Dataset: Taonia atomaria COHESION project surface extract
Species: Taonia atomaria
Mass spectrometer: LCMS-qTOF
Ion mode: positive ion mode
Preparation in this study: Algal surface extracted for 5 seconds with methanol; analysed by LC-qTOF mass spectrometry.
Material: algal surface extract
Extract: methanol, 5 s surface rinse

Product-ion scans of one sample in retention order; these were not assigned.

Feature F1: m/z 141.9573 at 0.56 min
peaks = [(56.9654, 10.1), (58.9980, 13.6), (77.0086, 12.3), (79.0183, 4.7), (80.9455, 2.5), (82.0137, 100.0), (83.0150, 17.6), (84.0112, 13.8), (86.9929, 1.2), (88.0235, 30.3), (95.0192, 18.8), (96.0205, 2.6), (97.0288, 31.4), (100.0245, 60.0), (101.0254, 8.3), (102.0219, 9.6), (105.0045, 1.3), (109.0391, 1.0), (116.9668, 3.0), (118.0353, 84.7), (119.0361, 18.7), (120.0325, 15.3), (123.0145, 3.2), (136.0452, 1.4), (137.0290, 1.2)]

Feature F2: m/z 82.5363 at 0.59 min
peaks = [(58.9988, 2.6), (71.0293, 27.2), (78.0322, 8.0), (80.0347, 100.0)]

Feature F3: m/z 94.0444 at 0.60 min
peaks = [(58.9980, 19.5), (62.0238, 4.8), (69.0272, 3.3), (71.0293, 48.4), (72.0283, 6.1), (77.0086, 14.7), (78.0325, 2.5), (80.0346, 100.0), (81.0336, 15.1), (82.0138, 7.1), (83.0380, 2.6), (89.0399, 12.4), (92.0434, 2.0)]

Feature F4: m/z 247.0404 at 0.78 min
peaks = [(62.9820, 2.8), (80.9470, 1.7), (90.9796, 1.0), (101.0241, 1.9), (123.0051, 1.0), (128.0338, 2.0), (137.0294, 1.4), (144.9992, 2.6), (157.0126, 1.4), (161.9707, 1.1), (163.0113, 1.0), (167.0322, 1.9), (169.0102, 2.7), (187.0138, 1.1), (189.0481, 1.5), (205.0683, 100.0), (206.0724, 7.0), (229.0318, 18.2), (247.0425, 29.7)]

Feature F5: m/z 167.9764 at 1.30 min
peaks = [(65.0387, 3.1), (80.9452, 6.5), (84.9603, 1.2), (90.9042, 1.9), (93.0338, 2.5), (97.0078, 1.4), (98.9556, 2.4), (108.9398, 1.2), (114.9705, 1.5), (116.9663, 15.0), (118.0356, 2.1), (120.0808, 2.7), (121.0286, 20.5), (122.0318, 1.7), (123.0136, 1.5), (126.9512, 1.6), (128.9506, 2.9), (130.9818, 2.5), (134.9764, 1.9), (136.9463, 1.2), (138.9887, 1.4), (139.9827, 5.5), (141.9787, 1.2), (144.9612, 5.7), (146.0292, 5.0), (149.0235, 100.0), (150.0270, 13.0), (154.9694, 2.0)]

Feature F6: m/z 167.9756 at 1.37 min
peaks = [(65.0388, 2.1), (80.9451, 6.3), (84.9597, 1.3), (90.9031, 2.2), (93.0334, 2.0), (97.0083, 1.0), (98.9557, 3.8), (110.0078, 1.7), (116.9665, 14.5), (118.0356, 1.7), (120.0812, 1.2), (121.0285, 16.3), (122.0321, 2.7), (123.0149, 2.0), (128.0193, 1.4), (130.9814, 1.6), (132.0021, 1.3), (134.9774, 1.9), (138.9906, 1.2), (139.9822, 5.8), (144.9615, 6.6), (146.0305, 3.7), (146.9618, 3.5), (149.0237, 100.0), (150.0271, 8.9), (151.0253, 1.0), (154.9689, 3.1), (167.9756, 1.5)]

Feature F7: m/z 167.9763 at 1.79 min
peaks = [(65.0389, 2.7), (80.9453, 9.6), (84.9594, 1.4), (88.0142, 1.3), (93.0334, 2.4), (98.9556, 6.1), (108.9401, 1.6), (110.0089, 1.7), (114.9707, 2.6), (116.9660, 17.3), (117.9662, 1.4), (121.0283, 18.9), (122.0318, 1.6), (126.9503, 2.5), (127.1223, 1.3), (128.0204, 2.2), (130.9816, 1.7), (131.9530, 2.1), (134.9765, 4.9), (138.9890, 1.9), (139.9819, 8.9), (144.9606, 7.7), (146.0302, 3.7), (146.9603, 2.5), (149.0234, 100.0), (150.0265, 8.2), (154.9688, 3.0), (167.9762, 2.5)]

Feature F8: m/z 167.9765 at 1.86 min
peaks = [(65.0392, 2.7), (80.9451, 9.9), (84.9606, 1.5), (93.0329, 2.4), (97.0082, 1.6), (98.9557, 5.7), (110.0088, 2.7), (114.9709, 2.5), (115.9694, 1.9), (116.9662, 22.5), (118.0353, 2.1), (121.0288, 18.0), (122.0315, 1.9), (123.0132, 1.6), (126.9510, 3.0), (128.0191, 1.8), (128.9507, 3.4), (130.9820, 2.9), (134.9767, 4.3), (138.9911, 2.1), (139.9823, 9.0), (144.9612, 9.0), (146.0303, 5.6), (146.9607, 2.6), (149.0236, 100.0), (150.0275, 11.0), (154.9693, 2.3), (167.9774, 3.5)]

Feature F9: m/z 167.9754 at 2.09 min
peaks = [(65.0388, 2.9), (80.9453, 12.6), (84.9598, 1.7), (93.0335, 2.8), (98.9560, 8.7), (108.9401, 1.8), (114.9721, 3.0), (116.9665, 25.9), (118.9631, 2.1), (121.0284, 21.3), (121.9719, 1.7), (122.0324, 2.1), (123.0140, 2.4), (126.9506, 4.1), (128.0189, 1.6), (128.9516, 1.6), (130.9820, 2.9), (131.9531, 2.1), (134.9768, 3.9), (139.9827, 11.9), (143.9670, 1.7), (144.9616, 11.7), (146.0302, 5.4), (146.9611, 3.8), (149.0237, 100.0), (150.0272, 13.1), (154.9698, 5.7), (167.9772, 2.9)]

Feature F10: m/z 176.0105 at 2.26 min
peaks = [(55.9343, 2.6), (72.9865, 2.9), (78.9972, 11.0), (86.0186, 3.4), (88.9808, 2.8), (97.0078, 52.5), (106.9922, 54.4), (110.0078, 1.2), (113.9639, 1.6), (116.9762, 37.0), (117.9348, 1.6), (118.9419, 1.5), (120.0229, 3.2), (125.0025, 100.0), (126.9691, 2.6), (128.9511, 2.7), (130.0082, 3.9), (131.9754, 2.1), (132.9788, 1.7), (134.9879, 2.4), (139.0187, 1.8), (143.0132, 7.2), (146.9600, 2.1), (148.0181, 9.2), (151.0081, 1.8), (152.9965, 6.6), (158.0029, 2.2), (176.0137, 2.5)]

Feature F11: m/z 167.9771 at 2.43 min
peaks = [(65.0393, 2.7), (80.9451, 15.0), (93.0337, 2.8), (98.9558, 5.4), (110.0088, 3.1), (114.9711, 2.8), (115.9706, 3.5), (116.9667, 31.3), (118.0352, 2.1), (118.9637, 2.1), (121.0288, 19.0), (121.9714, 2.6), (123.0136, 2.2), (126.9506, 3.7), (128.9509, 1.8), (130.9829, 3.0), (131.9538, 2.9), (134.9772, 4.3), (136.9480, 2.1), (138.9916, 1.9), (139.9824, 15.5), (144.9617, 11.4), (146.0307, 4.5), (146.9606, 3.9), (149.0237, 100.0), (150.0275, 11.0), (154.9688, 4.3), (167.9782, 3.4)]

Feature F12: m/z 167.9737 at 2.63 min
peaks = [(65.0388, 2.9), (78.9494, 1.7), (80.9451, 14.3), (93.0346, 2.4), (98.9555, 9.1), (108.9397, 2.0), (110.0095, 2.0), (114.9708, 3.9), (116.9662, 38.2), (117.9662, 2.7), (118.9635, 2.2), (121.0283, 20.5), (122.0196, 1.6), (126.9513, 5.0), (128.0194, 2.2), (128.9506, 2.2), (130.9823, 2.7), (134.9767, 4.5), (136.9464, 1.5), (139.9820, 14.2), (140.9837, 2.4), (144.9609, 14.6), (146.0294, 4.6), (146.9606, 2.5), (149.0234, 100.0), (150.0269, 9.6), (154.9697, 4.7), (167.9776, 4.7)]

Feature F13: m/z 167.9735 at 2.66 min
peaks = [(80.9452, 18.4), (84.9590, 2.6), (90.9033, 2.8), (93.0339, 2.9), (98.9558, 10.3), (108.9410, 2.7), (110.0091, 2.3), (114.9714, 3.5), (116.9663, 42.3), (117.9664, 2.6), (121.0285, 23.4), (123.0158, 2.0), (126.9500, 4.9), (128.0197, 1.9), (128.9503, 1.9), (130.9817, 3.1), (132.0038, 1.9), (134.9767, 7.6), (136.9463, 3.1), (138.9896, 2.8), (139.9825, 15.1), (142.9646, 2.5), (144.9613, 19.0), (146.9611, 3.5), (149.0235, 100.0), (150.0271, 9.7), (154.9694, 6.3), (167.9765, 3.8)]

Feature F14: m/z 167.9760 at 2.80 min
peaks = [(65.0384, 3.3), (79.9484, 2.8), (80.9449, 22.9), (84.9593, 2.6), (90.9030, 2.4), (98.9559, 12.3), (99.0037, 2.7), (108.9399, 2.9), (114.9711, 5.1), (115.9709, 6.7), (116.9666, 54.6), (117.9670, 4.3), (121.0284, 24.3), (121.9716, 3.9), (126.9504, 5.9), (128.9508, 5.0), (130.9821, 3.3), (134.9774, 9.0), (136.9464, 2.3), (139.9823, 25.1), (143.9654, 2.5), (144.9618, 20.1), (146.0304, 7.0), (146.9620, 5.1), (149.0238, 100.0), (150.0273, 10.3), (154.9704, 6.0), (167.9779, 5.3)]

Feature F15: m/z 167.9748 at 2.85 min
peaks = [(79.9483, 3.2), (80.9452, 19.8), (81.9457, 3.6), (84.9601, 3.8), (93.0334, 3.2), (98.9557, 13.5), (108.9399, 4.3), (110.0089, 4.5), (114.9715, 7.6), (116.9662, 51.8), (118.0355, 4.4), (121.0285, 20.2), (121.9715, 3.5), (123.0132, 3.2), (126.9504, 7.3), (128.9492, 3.4), (130.9823, 5.1), (131.9533, 3.4), (134.9765, 7.7), (136.9461, 3.2), (139.9819, 22.6), (144.9614, 20.2), (146.0289, 4.8), (146.9606, 2.8), (149.0232, 100.0), (150.0267, 9.6), (154.9699, 9.1), (167.9763, 5.6)]

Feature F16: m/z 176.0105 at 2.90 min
peaks = [(55.9356, 2.3), (63.0026, 1.6), (78.9970, 9.9), (86.0188, 1.7), (88.9813, 2.8), (90.9477, 1.3), (97.0081, 55.8), (97.9684, 4.2), (106.9922, 64.4), (108.9585, 1.6), (113.9633, 3.2), (116.9762, 32.6), (117.9350, 1.5), (118.0347, 1.7), (120.0237, 5.2), (123.0147, 2.5), (125.0028, 100.0), (126.9688, 3.2), (128.9502, 1.6), (130.0080, 3.8), (131.9734, 3.5), (134.9870, 2.9), (143.0139, 9.6), (146.0304, 3.0), (148.0187, 13.2), (152.9981, 7.6), (158.0013, 1.8), (176.0138, 2.8)]

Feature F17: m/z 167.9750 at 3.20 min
peaks = [(65.0389, 3.3), (78.9498, 2.7), (79.9491, 2.5), (80.9451, 24.9), (90.9028, 2.5), (93.0333, 4.2), (98.9558, 16.3), (108.9406, 4.1), (110.0085, 2.7), (114.9712, 6.7), (115.9709, 6.9), (116.9664, 62.0), (118.0350, 4.2), (121.0287, 20.3), (123.0146, 3.3), (126.9502, 8.7), (128.0192, 3.7), (130.9822, 2.7), (134.9769, 9.8), (138.9873, 3.5), (139.9825, 25.8), (142.9661, 3.0), (144.9613, 25.9), (146.0311, 7.1), (149.0236, 100.0), (150.0261, 8.9), (154.9698, 9.0), (167.9770, 6.2)]

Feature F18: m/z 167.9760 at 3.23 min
peaks = [(80.9450, 29.0), (84.9597, 3.1), (98.9559, 14.4), (108.9514, 2.8), (110.0095, 3.0), (114.9716, 5.1), (116.9664, 64.8), (117.9663, 4.5), (118.9629, 4.5), (121.0281, 17.9), (122.0200, 3.3), (126.9504, 7.1), (128.9500, 2.9), (130.9819, 4.3), (131.9525, 2.6), (134.9773, 10.9), (136.9451, 4.6), (137.9881, 3.2), (138.9888, 3.3), (139.9824, 26.0), (142.9669, 3.0), (143.9646, 3.6), (144.9615, 23.0), (146.0301, 6.2), (149.0237, 100.0), (150.0269, 9.9), (154.9701, 10.6), (167.9773, 5.4)]

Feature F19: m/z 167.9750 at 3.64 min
peaks = [(78.9495, 2.3), (80.9450, 26.0), (90.9034, 2.5), (98.9558, 12.8), (108.9404, 4.7), (114.9711, 5.4), (116.9660, 63.3), (117.9659, 3.7), (118.9630, 2.4), (121.0283, 19.0), (123.0142, 2.4), (126.9505, 5.6), (128.0196, 3.7), (128.9510, 2.7), (130.9810, 3.6), (131.9538, 3.4), (134.9774, 10.3), (138.9895, 4.0), (139.9820, 26.4), (140.9820, 2.8), (143.9645, 3.4), (144.9610, 22.8), (146.0302, 5.6), (146.9608, 3.3), (149.0231, 100.0), (150.0270, 10.7), (154.9691, 9.7), (167.9771, 9.0)]

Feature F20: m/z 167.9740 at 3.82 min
peaks = [(65.0387, 2.5), (78.9501, 3.0), (80.9450, 18.9), (84.9595, 2.6), (93.0331, 3.1), (98.9558, 10.9), (108.9402, 3.4), (110.0100, 2.0), (116.9661, 52.5), (118.9627, 3.6), (121.0285, 18.0), (121.9713, 3.0), (126.9508, 5.5), (128.0199, 2.4), (130.9822, 2.5), (131.9531, 3.1), (134.9769, 11.6), (136.9470, 2.5), (138.9876, 3.0), (139.9822, 21.2), (142.9654, 2.1), (144.9612, 17.9), (146.0303, 4.8), (146.9617, 3.3), (149.0235, 100.0), (150.0269, 8.7), (154.9691, 8.6), (167.9770, 5.7)]

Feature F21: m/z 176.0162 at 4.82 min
peaks = [(55.9353, 1.1), (56.9646, 1.2), (63.0019, 1.6), (72.9864, 2.1), (78.9975, 8.1), (88.9817, 2.3), (91.0555, 2.0), (97.0075, 61.4), (104.0096, 1.5), (106.9925, 54.3), (115.0182, 2.0), (116.9763, 33.3), (120.0242, 3.4), (122.0195, 2.0), (125.0021, 100.0), (127.0055, 1.4), (130.0079, 4.5), (131.0259, 2.5), (134.0296, 2.4), (134.9872, 2.6), (139.0172, 1.2), (143.0124, 9.5), (145.0374, 1.5), (148.0183, 14.5), (149.0243, 1.6), (150.0137, 1.8), (152.9970, 5.2), (176.0135, 3.6)]

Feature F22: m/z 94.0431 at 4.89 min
peaks = [(50.9820, 23.4), (56.9655, 100.0), (77.0379, 60.1)]

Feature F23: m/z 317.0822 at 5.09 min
peaks = [(98.9559, 12.2), (130.9830, 24.5), (144.9976, 49.4), (150.0248, 8.7), (154.9927, 9.9), (169.0082, 10.5), (180.9145, 8.7), (204.9969, 29.9), (207.0167, 7.8), (211.0209, 70.8), (213.0266, 7.9), (216.9957, 9.4), (223.9003, 7.6), (224.9015, 15.7), (225.8977, 12.6), (229.0319, 11.7), (234.8824, 17.5), (241.9141, 10.1), (246.9706, 10.8), (253.0217, 10.3), (257.0057, 21.2), (260.9882, 15.0), (270.9030, 18.4), (272.9196, 10.4), (274.9673, 100.0), (276.9769, 8.9), (286.0618, 9.3), (315.1805, 15.8)]

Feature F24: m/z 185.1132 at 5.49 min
peaks = [(56.9646, 3.4), (60.9578, 2.7), (84.9598, 22.1), (93.9895, 4.0), (97.9684, 4.2), (98.0018, 3.2), (102.9939, 14.7), (107.0077, 5.5), (108.9580, 4.8), (111.9998, 15.6), (113.9717, 3.0), (114.9674, 2.9), (116.9668, 2.8), (121.0055, 22.7), (126.9680, 4.6), (130.0108, 38.6), (130.9819, 10.8), (132.9789, 9.9), (139.0155, 100.0), (142.0190, 3.2), (143.9969, 3.0), (149.0236, 64.7), (150.0260, 5.5), (151.0262, 3.7), (155.0025, 2.6), (159.9763, 4.6), (162.0079, 4.0), (167.0344, 5.6)]

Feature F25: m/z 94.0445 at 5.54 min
peaks = [(53.0389, 100.0), (56.9649, 19.3), (81.0342, 27.9)]

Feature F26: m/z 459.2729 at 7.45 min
peaks = [(91.0545, 6.5), (121.0136, 43.2), (123.0101, 2.4), (137.0085, 39.8), (153.0032, 21.5), (155.0193, 22.0), (156.0205, 4.0), (157.0610, 4.2), (171.0148, 74.0), (189.0242, 4.4), (203.1263, 4.4), (204.9813, 2.7), (207.0868, 4.0), (210.9982, 5.1), (222.0637, 11.8), (222.9936, 4.5), (241.0038, 5.2), (259.0145, 3.7), (263.1284, 15.5), (279.1243, 5.9), (281.1387, 24.6), (297.1336, 12.5), (299.1498, 100.0), (301.1480, 10.0), (315.1448, 7.5), (441.2643, 2.8), (457.2796, 4.2), (459.2755, 15.7)]

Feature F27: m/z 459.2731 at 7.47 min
peaks = [(91.0549, 5.1), (121.0140, 37.9), (137.0092, 38.2), (138.0090, 2.3), (139.0257, 2.8), (153.0033, 25.0), (155.0191, 18.4), (157.0619, 3.8), (171.0145, 68.4), (175.0090, 2.1), (189.0226, 2.1), (203.1252, 4.9), (204.9815, 2.7), (207.0859, 2.5), (210.9984, 3.9), (222.0647, 16.3), (241.0027, 3.9), (259.0112, 2.3), (263.1289, 21.0), (279.1250, 7.1), (281.1395, 18.2), (297.1333, 16.5), (299.1505, 100.0), (313.1298, 3.5), (315.1451, 7.1), (441.2648, 2.6), (457.2770, 4.1), (459.2743, 18.0)]

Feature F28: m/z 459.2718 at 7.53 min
peaks = [(91.0545, 6.2), (121.0140, 45.3), (122.0136, 4.7), (137.0084, 38.0), (139.0239, 5.3), (153.0036, 22.6), (154.0026, 3.5), (155.0191, 16.9), (157.0615, 4.2), (171.0144, 100.0), (172.0146, 8.5), (173.0121, 3.8), (189.0260, 3.5), (203.1268, 3.0), (207.0876, 3.6), (222.0646, 14.4), (241.0025, 10.4), (263.1284, 17.4), (264.1321, 2.7), (279.1218, 9.8), (281.1384, 19.7), (282.1423, 4.5), (297.1341, 12.2), (299.1497, 96.6), (301.1493, 8.4), (315.1432, 12.1), (457.2794, 4.9), (459.2760, 18.6)]

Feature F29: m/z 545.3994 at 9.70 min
peaks = [(57.0708, 0.5), (62.9818, 3.6), (89.0596, 0.8), (123.1168, 0.5), (133.0860, 1.2), (196.9620, 0.9), (210.9980, 50.6), (212.0017, 5.1), (229.0075, 1.4), (379.2848, 0.9), (545.4026, 100.0)]

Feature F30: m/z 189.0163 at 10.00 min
peaks = [(65.0387, 2.8), (93.0337, 2.4), (121.0286, 16.8), (149.0235, 100.0), (150.0271, 10.1), (167.0344, 6.0)]
